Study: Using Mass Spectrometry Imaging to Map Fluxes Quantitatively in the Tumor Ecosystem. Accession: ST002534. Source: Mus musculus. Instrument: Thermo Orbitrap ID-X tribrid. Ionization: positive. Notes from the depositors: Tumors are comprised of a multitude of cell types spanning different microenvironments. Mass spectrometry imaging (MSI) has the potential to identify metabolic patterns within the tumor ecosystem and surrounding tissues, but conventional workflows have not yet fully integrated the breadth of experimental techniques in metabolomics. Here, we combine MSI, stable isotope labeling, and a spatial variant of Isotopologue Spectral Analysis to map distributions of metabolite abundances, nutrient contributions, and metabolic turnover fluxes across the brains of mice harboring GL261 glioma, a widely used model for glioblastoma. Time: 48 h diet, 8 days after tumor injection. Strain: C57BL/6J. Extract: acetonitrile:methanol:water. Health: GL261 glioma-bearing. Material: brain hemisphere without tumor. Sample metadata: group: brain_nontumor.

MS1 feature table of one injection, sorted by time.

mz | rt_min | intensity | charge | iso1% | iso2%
246.181 | 10.41 | 2.8e4 | 1 | 21 | -
110.071 | 10.41 | 6.1e3 | - | - | -
88.076 | 10.41 | 5.9e3 | - | - | -
116.143 | 10.41 | 5.5e3 | - | - | -
152.071 | 10.41 | 4.9e3 | - | - | -
166.086 | 10.41 | 4.8e3 | - | - | -
170.117 | 10.41 | 4.2e3 | - | - | -
126.066 | 10.41 | 3.5e3 | - | - | -
312.104 | 10.41 | 2.6e3 | - | - | -
90.091 | 10.44 | 1.3e4 | - | - | -
100.112 | 10.44 | 9.9e3 | - | - | -
112.051 | 10.44 | 9.3e3 | - | - | -
103.956 | 10.44 | 6.1e3 | - | - | -
188.070 | 10.44 | 5.8e3 | - | - | -
72.081 | 10.44 | 5.4e3 | - | - | -
99.055 | 10.44 | 4.7e3 | - | - | -
132.102 | 10.44 | 4.1e3 | - | - | -
276.196 | 10.44 | 4.1e3 | - | - | -
255.097 | 10.44 | 3.3e3 | - | - | -
456.909 | 10.44 | 3.2e3 | - | - | -
228.196 | 10.44 | 2.5e3 | - | - | -
99.066 | 10.44 | 1.9e3 | - | - | -
127.050 | 10.44 | 1.6e3 | - | - | -
161.128 | 10.47 | 1.3e4 | - | - | -
116.071 | 10.47 | 7.0e3 | - | - | -
206.154 | 10.47 | 5.2e3 | - | - | -
129.102 | 10.47 | 2.6e3 | - | - | -
190.067 | 10.47 | 2.5e3 | - | - | -
180.102 | 10.47 | 2.1e3 | - | - | -
217.998 | 10.47 | 2.0e3 | - | - | -
311.101 | 10.47 | 1.7e3 | - | - | -
131.118 | 10.51 | 7.2e3 | - | - | -
111.092 | 10.51 | 5.0e3 | - | - | -
162.009 | 10.51 | 3.8e3 | - | - | -
770.809 | 10.51 | 1.8e3 | - | - | -
123.055 | 10.54 | 5.6e4 | 1 | 5 | -
80.049 | 10.54 | 1.5e4 | - | - | -
173.478 | 10.54 | 1.3e4 | - | - | -
121.086 | 10.54 | 1.2e4 | - | - | -
89.060 | 10.54 | 6.9e3 | - | - | -
